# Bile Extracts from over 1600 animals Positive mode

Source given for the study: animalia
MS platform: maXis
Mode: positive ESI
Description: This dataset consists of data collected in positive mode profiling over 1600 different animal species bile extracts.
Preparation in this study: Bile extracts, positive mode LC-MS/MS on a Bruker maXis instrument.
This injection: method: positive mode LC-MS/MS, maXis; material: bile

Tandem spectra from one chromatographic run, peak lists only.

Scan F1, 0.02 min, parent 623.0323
{"mz": [393.9717,413.9764,415.9710,455.9878,475.9895,477.9897,540.0057,541.0082,558.0136,623.0323],
 "RelativeIntensity": [0.24,0.17,0.16,0.19,0.22,0.41,1.00,0.12,0.34,0.91]}

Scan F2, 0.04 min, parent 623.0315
{"mz": [393.9702,413.9740,415.9706,455.9884,475.9938,477.9893,540.0051,541.0093,558.0172,623.0316],
 "RelativeIntensity": [0.26,0.17,0.15,0.22,0.22,0.42,1.00,0.14,0.34,0.91]}

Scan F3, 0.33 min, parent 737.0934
{"mz": [114.0633,115.0850,116.0702,455.9912,477.9952,540.0203,622.0314,622.9694,623.0384,624.0270],
 "RelativeIntensity": [0.20,0.03,0.15,0.03,0.03,0.05,1.00,0.03,0.20,0.03]}

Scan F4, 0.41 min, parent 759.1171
{"mz": [121.0631,122.0667,138.0874,140.0785,167.0400,299.0605,359.0349,540.0056,622.0320,623.0245],
 "RelativeIntensity": [0.50,0.05,0.08,0.06,0.03,0.09,0.04,0.06,1.00,0.14]}

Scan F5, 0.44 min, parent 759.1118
{"mz": [121.0639,138.0913,239.0940,299.0611,359.0232,539.9904,558.0122,621.9081,622.0200,623.0295],
 "RelativeIntensity": [0.36,0.09,0.07,0.07,0.05,0.04,0.04,0.09,1.00,0.15]}

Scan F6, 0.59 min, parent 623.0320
{"mz": [331.9527,393.9706,413.9775,415.9725,455.9853,475.9930,477.9889,540.0068,558.0150,623.0333],
 "RelativeIntensity": [0.13,0.27,0.17,0.16,0.20,0.25,0.37,1.00,0.37,0.90]}

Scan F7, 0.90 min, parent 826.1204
{"mz": [188.0707,189.0768,205.1006,209.1126,539.9789,621.8772,621.9366,622.0266,622.9745,623.0164],
 "RelativeIntensity": [0.46,0.05,0.10,0.07,0.10,0.06,0.10,1.00,0.07,0.15]}

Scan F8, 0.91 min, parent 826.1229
{"mz": [146.0571,188.0704,203.0832,205.0965,206.0982,239.1601,621.9242,622.0283,622.9544,623.0220],
 "RelativeIntensity": [0.12,0.71,0.06,0.19,0.06,0.06,0.06,1.00,0.06,0.13]}

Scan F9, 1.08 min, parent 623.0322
{"mz": [393.9695,413.9771,415.9723,455.9866,475.9946,477.9902,540.0048,541.0087,558.0114,623.0336],
 "RelativeIntensity": [0.23,0.15,0.15,0.22,0.24,0.36,1.00,0.15,0.31,0.82]}

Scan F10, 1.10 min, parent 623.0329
{"mz": [393.9688,413.9774,415.9747,455.9865,475.9922,477.9890,540.0061,541.0090,558.0175,623.0325],
 "RelativeIntensity": [0.24,0.16,0.16,0.20,0.24,0.41,1.00,0.12,0.31,0.93]}

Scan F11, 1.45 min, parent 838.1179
{"mz": [144.0793,145.0836,217.0964,218.0921,281.0515,357.0578,539.9827,621.9521,622.0311,623.0202],
 "RelativeIntensity": [0.32,0.11,0.15,0.08,0.06,0.05,0.05,0.13,1.00,0.18]}

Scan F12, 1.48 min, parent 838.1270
{"mz": [144.0835,145.0793,168.0585,171.0781,217.0946,218.0937,621.9044,622.0192,622.9890,623.0352],
 "RelativeIntensity": [0.22,0.07,0.06,0.05,0.36,0.08,0.07,1.00,0.07,0.17]}

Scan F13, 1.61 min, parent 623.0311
{"mz": [393.9698,413.9781,415.9737,455.9856,475.9919,477.9897,540.0048,541.0102,558.0177,623.0314],
 "RelativeIntensity": [0.24,0.16,0.16,0.21,0.24,0.41,1.00,0.13,0.30,0.91]}

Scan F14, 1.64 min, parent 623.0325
{"mz": [331.9548,393.9695,413.9761,415.9742,455.9861,475.9929,477.9894,540.0073,558.0196,623.0304],
 "RelativeIntensity": [0.14,0.24,0.18,0.16,0.22,0.26,0.38,1.00,0.34,0.90]}

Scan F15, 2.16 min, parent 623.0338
{"mz": [393.9711,413.9745,415.9718,455.9872,475.9933,477.9897,540.0052,541.0104,558.0157,623.0324],
 "RelativeIntensity": [0.25,0.19,0.13,0.18,0.22,0.44,1.00,0.14,0.38,0.95]}

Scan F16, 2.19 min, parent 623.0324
{"mz": [331.9543,393.9702,413.9761,415.9705,455.9844,475.9931,477.9869,540.0058,558.0151,623.0331],
 "RelativeIntensity": [0.14,0.27,0.18,0.17,0.18,0.25,0.39,1.00,0.34,0.98]}

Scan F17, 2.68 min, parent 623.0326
{"mz": [393.9680,413.9787,415.9749,455.9874,475.9936,477.9898,540.0057,541.0079,558.0175,623.0309],
 "RelativeIntensity": [0.24,0.15,0.14,0.21,0.23,0.38,1.00,0.14,0.31,0.86]}

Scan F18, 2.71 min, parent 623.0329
{"mz": [331.9527,393.9691,413.9764,415.9709,455.9869,475.9918,477.9908,540.0075,558.0176,623.0316],
 "RelativeIntensity": [0.15,0.25,0.14,0.17,0.22,0.24,0.41,1.00,0.32,0.80]}

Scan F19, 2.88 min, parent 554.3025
{"mz": [120.0784,126.0577,195.1118,213.1244,217.1331,245.1271,310.1749,311.1756,342.1738,407.2205],
 "RelativeIntensity": [0.31,0.17,0.34,1.00,0.54,0.35,0.98,0.22,0.15,0.25]}

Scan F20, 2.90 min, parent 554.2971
{"mz": [120.0810,195.1105,213.1223,214.1297,217.1335,245.1254,288.0745,310.1749,311.1776,407.2295],
 "RelativeIntensity": [0.51,0.40,1.00,0.29,0.38,0.30,0.23,0.63,0.25,0.35]}

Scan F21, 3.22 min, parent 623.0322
{"mz": [393.9702,413.9762,415.9731,455.9865,475.9940,477.9878,540.0052,541.0078,558.0193,623.0334],
 "RelativeIntensity": [0.26,0.16,0.16,0.23,0.22,0.41,1.00,0.13,0.33,0.99]}

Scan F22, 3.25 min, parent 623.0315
{"mz": [393.9718,413.9758,415.9738,455.9859,475.9908,477.9884,540.0049,541.0084,558.0146,623.0305],
 "RelativeIntensity": [0.24,0.16,0.16,0.20,0.23,0.38,1.00,0.14,0.28,0.88]}

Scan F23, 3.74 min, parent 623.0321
{"mz": [331.9534,393.9706,413.9754,415.9738,455.9882,475.9921,477.9873,540.0065,558.0172,623.0323],
 "RelativeIntensity": [0.16,0.29,0.15,0.16,0.20,0.26,0.41,1.00,0.39,0.99]}

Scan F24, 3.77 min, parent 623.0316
{"mz": [331.9530,393.9708,413.9771,415.9709,455.9850,475.9911,477.9886,540.0059,558.0175,623.0327],
 "RelativeIntensity": [0.17,0.23,0.18,0.16,0.23,0.30,0.42,1.00,0.42,0.94]}

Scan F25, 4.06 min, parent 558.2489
{"mz": [116.0758,241.9977,520.2334,522.1646,522.2340,523.2398,532.1556,555.2383,556.2180,558.2490],
 "RelativeIntensity": [0.02,0.02,0.05,0.03,0.05,0.02,0.02,0.02,0.03,1.00]}

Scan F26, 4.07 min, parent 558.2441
{"mz": [131.0644,147.9873,208.0689,357.0639,412.2541,429.2660,436.2850,460.2296,487.2337,558.2493],
 "RelativeIntensity": [0.02,0.02,0.03,0.02,0.03,0.02,0.02,0.03,0.02,1.00]}

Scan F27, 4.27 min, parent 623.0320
{"mz": [331.9534,393.9695,415.9719,455.9873,475.9927,477.9899,540.0060,541.0087,558.0192,623.0327],
 "RelativeIntensity": [0.12,0.23,0.13,0.20,0.21,0.38,0.98,0.13,0.34,1.00]}

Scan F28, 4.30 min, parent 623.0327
{"mz": [393.9720,413.9766,415.9696,455.9882,475.9933,477.9887,540.0050,541.0104,558.0169,623.0322],
 "RelativeIntensity": [0.22,0.14,0.13,0.20,0.23,0.38,1.00,0.13,0.33,0.98]}

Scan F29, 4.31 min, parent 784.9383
{"mz": [208.0637,337.2506,462.2663,463.2674,480.2790,498.2881,516.2978,520.2681,538.2812,539.2848],
 "RelativeIntensity": [0.26,0.27,1.00,0.28,0.16,0.19,0.32,0.19,0.96,0.30]}

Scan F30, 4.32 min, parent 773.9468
{"mz": [208.0626,337.2524,462.2667,463.2693,464.2669,480.2748,498.2882,499.2924,516.2968,517.3023],
 "RelativeIntensity": [0.20,0.29,1.00,0.32,0.10,0.16,0.20,0.07,0.38,0.12]}

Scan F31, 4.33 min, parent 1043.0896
{"mz": [462.2695,480.2776,498.2940,516.2947,517.3024,538.2804,539.2874,540.2893,1031.5955,1032.5889],
 "RelativeIntensity": [0.30,0.12,0.21,0.53,0.25,1.00,0.28,0.09,0.14,0.10]}

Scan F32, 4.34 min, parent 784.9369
{"mz": [208.0618,337.2524,462.2638,463.2700,480.2766,498.2924,516.2994,520.2725,538.2774,539.2861],
 "RelativeIntensity": [0.15,0.28,1.00,0.37,0.14,0.20,0.34,0.20,0.96,0.28]}

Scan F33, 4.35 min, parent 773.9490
{"mz": [208.0616,337.2507,338.2531,462.2657,463.2700,464.2670,480.2803,498.2868,516.2974,517.2992],
 "RelativeIntensity": [0.22,0.30,0.05,1.00,0.35,0.09,0.17,0.23,0.38,0.11]}

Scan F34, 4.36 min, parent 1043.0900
{"mz": [462.2632,463.2603,498.2851,516.3023,517.2945,520.2866,538.2808,539.2802,540.2713,1031.5884],
 "RelativeIntensity": [0.52,0.18,0.27,0.77,0.12,0.11,1.00,0.25,0.11,0.25]}

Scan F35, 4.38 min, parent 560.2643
{"mz": [126.0207,242.1521,337.2495,348.1754,362.3149,524.2466,525.2205,558.2097,558.2462,560.2619],
 "RelativeIntensity": [0.05,0.02,0.04,0.02,0.02,0.02,0.02,0.02,0.03,1.00]}

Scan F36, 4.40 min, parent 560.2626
{"mz": [126.0192,147.1154,254.2006,436.2949,504.2256,521.1895,522.2294,524.2391,542.2520,560.2621],
 "RelativeIntensity": [0.03,0.03,0.03,0.03,0.03,0.02,0.03,0.04,0.03,1.00]}

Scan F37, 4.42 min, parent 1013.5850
{"mz": [208.0618,337.2578,462.2639,463.2315,463.2693,480.2621,498.2903,499.3018,516.3011,560.2634],
 "RelativeIntensity": [0.33,0.27,1.00,0.14,0.25,0.16,0.14,0.12,0.26,0.21]}

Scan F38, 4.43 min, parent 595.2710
{"mz": [519.2359,536.2267,554.1979,554.2416,555.2088,555.2585,572.2536,573.2603,574.2568,590.2565],
 "RelativeIntensity": [0.08,0.20,0.10,0.36,0.08,0.11,1.00,0.35,0.12,0.09]}

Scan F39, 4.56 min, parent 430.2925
{"mz": [129.0910,159.1039,211.1144,280.1382,430.2885],
 "RelativeIntensity": [0.03,0.04,0.03,0.05,1.00]}

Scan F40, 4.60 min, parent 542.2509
{"mz": [148.0001,213.1610,223.1140,317.1215,395.2317,396.2591,485.2682,504.2664,540.2306,542.2524],
 "RelativeIntensity": [0.06,0.03,0.04,0.04,0.04,0.05,0.07,0.05,0.04,1.00]}

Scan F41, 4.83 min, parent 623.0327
{"mz": [331.9563,393.9709,413.9774,415.9741,455.9840,475.9943,477.9901,540.0050,558.0173,623.0326],
 "RelativeIntensity": [0.11,0.30,0.20,0.17,0.20,0.24,0.38,1.00,0.32,0.99]}

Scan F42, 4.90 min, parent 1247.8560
{"mz": [373.2732,431.2755,432.2791,433.2818,839.5649,840.5670,841.5695],
 "RelativeIntensity": [0.03,1.00,0.27,0.04,0.35,0.19,0.05]}

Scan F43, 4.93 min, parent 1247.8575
{"mz": [355.2766,373.2635,431.1594,431.2751,432.2787,433.2899,449.2914,839.5688,840.5657,841.5748],
 "RelativeIntensity": [0.03,0.06,0.04,1.00,0.27,0.04,0.04,0.25,0.19,0.08]}

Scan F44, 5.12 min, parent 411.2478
{"mz": [133.0904,153.8689,263.1722,355.2569,356.2667,411.2505],
 "RelativeIntensity": [0.04,0.04,0.05,0.05,0.05,1.00]}

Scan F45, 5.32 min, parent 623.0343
{"mz": [331.9473,393.9688,413.9783,415.9725,455.9869,475.9945,477.9897,540.0063,558.0159,623.0323],
 "RelativeIntensity": [0.14,0.23,0.18,0.15,0.24,0.21,0.37,1.00,0.32,0.85]}

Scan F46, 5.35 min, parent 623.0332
{"mz": [393.9713,413.9759,415.9637,455.9887,475.9937,477.9890,540.0068,541.0086,558.0173,623.0324],
 "RelativeIntensity": [0.22,0.15,0.13,0.24,0.26,0.45,1.00,0.13,0.40,1.00]}

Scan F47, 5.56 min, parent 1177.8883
{"mz": [321.2518,357.2770,358.2785,359.2816,373.2678,375.2892,376.2892,471.2156],
 "RelativeIntensity": [0.03,1.00,0.21,0.06,0.02,0.15,0.04,0.03]}

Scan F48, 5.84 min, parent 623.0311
{"mz": [331.9532,393.9712,413.9751,415.9692,455.9868,475.9909,477.9902,540.0052,558.0138,623.0344],
 "RelativeIntensity": [0.14,0.23,0.19,0.14,0.25,0.29,0.37,1.00,0.35,0.97]}

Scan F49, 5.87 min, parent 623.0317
{"mz": [331.9512,393.9693,413.9693,455.9872,475.9932,477.9883,540.0067,541.0057,558.0185,623.0319],
 "RelativeIntensity": [0.15,0.30,0.17,0.24,0.23,0.39,1.00,0.10,0.38,0.91]}

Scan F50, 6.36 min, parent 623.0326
{"mz": [331.9517,393.9705,413.9756,415.9742,455.9886,475.9915,477.9886,540.0043,558.0159,623.0337],
 "RelativeIntensity": [0.11,0.21,0.16,0.18,0.22,0.21,0.40,1.00,0.27,0.76]}

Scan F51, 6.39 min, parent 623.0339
{"mz": [331.9521,393.9702,413.9724,415.9724,455.9852,475.9929,477.9879,540.0059,558.0172,623.0325],
 "RelativeIntensity": [0.14,0.20,0.15,0.16,0.21,0.31,0.47,1.00,0.39,0.90]}

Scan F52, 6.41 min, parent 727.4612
{"mz": [184.0749,246.1107,247.2089,265.2728,291.2178,492.1989,727.4570],
 "RelativeIntensity": [0.07,0.01,0.02,0.02,0.02,0.02,1.00]}

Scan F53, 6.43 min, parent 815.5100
{"mz": [104.1012,169.0515,184.0712,185.0808,186.0661,226.9531,239.1012,301.0523,355.0455,355.0759],
 "RelativeIntensity": [0.02,0.02,1.00,0.08,0.03,0.03,0.04,0.02,0.04,0.03]}

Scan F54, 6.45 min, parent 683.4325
{"mz": [172.9867,184.0721,269.9630,385.1466,597.2723,622.0095,683.4319],
 "RelativeIntensity": [0.01,0.02,0.01,0.01,0.01,0.03,1.00]}

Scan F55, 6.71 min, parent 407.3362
{"mz": [184.0737,264.2644,272.0998,355.1728,365.2349,388.2478,407.3359],
 "RelativeIntensity": [0.15,0.08,0.04,0.03,0.03,0.03,1.00]}

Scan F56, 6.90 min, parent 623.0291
{"mz": [331.9512,393.9730,413.9778,415.9745,455.9904,475.9889,477.9850,540.0074,558.0191,623.0317],
 "RelativeIntensity": [0.11,0.23,0.18,0.13,0.20,0.22,0.37,1.00,0.32,0.78]}

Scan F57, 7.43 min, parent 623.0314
{"mz": [331.9526,393.9663,413.9675,455.9894,475.9934,477.9906,540.0056,541.0151,558.0154,623.0282],
 "RelativeIntensity": [0.13,0.17,0.12,0.22,0.32,0.33,1.00,0.13,0.32,0.87]}

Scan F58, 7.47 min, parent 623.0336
{"mz": [331.9498,393.9697,413.9744,415.9716,455.9782,475.9943,477.9927,540.0062,558.0228,623.0307],
 "RelativeIntensity": [0.17,0.24,0.18,0.22,0.14,0.22,0.38,1.00,0.34,0.85]}

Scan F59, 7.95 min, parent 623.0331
{"mz": [393.9770,413.9805,415.9751,455.9917,475.9980,477.9851,540.0078,541.0182,558.0222,623.0350],
 "RelativeIntensity": [0.30,0.23,0.23,0.22,0.25,0.46,1.00,0.16,0.33,0.88]}

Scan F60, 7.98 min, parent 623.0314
{"mz": [331.9510,393.9695,415.9726,455.9783,475.9973,477.9976,540.0063,541.0108,558.0203,623.0331],
 "RelativeIntensity": [0.14,0.26,0.19,0.18,0.26,0.49,0.84,0.19,0.49,1.00]}
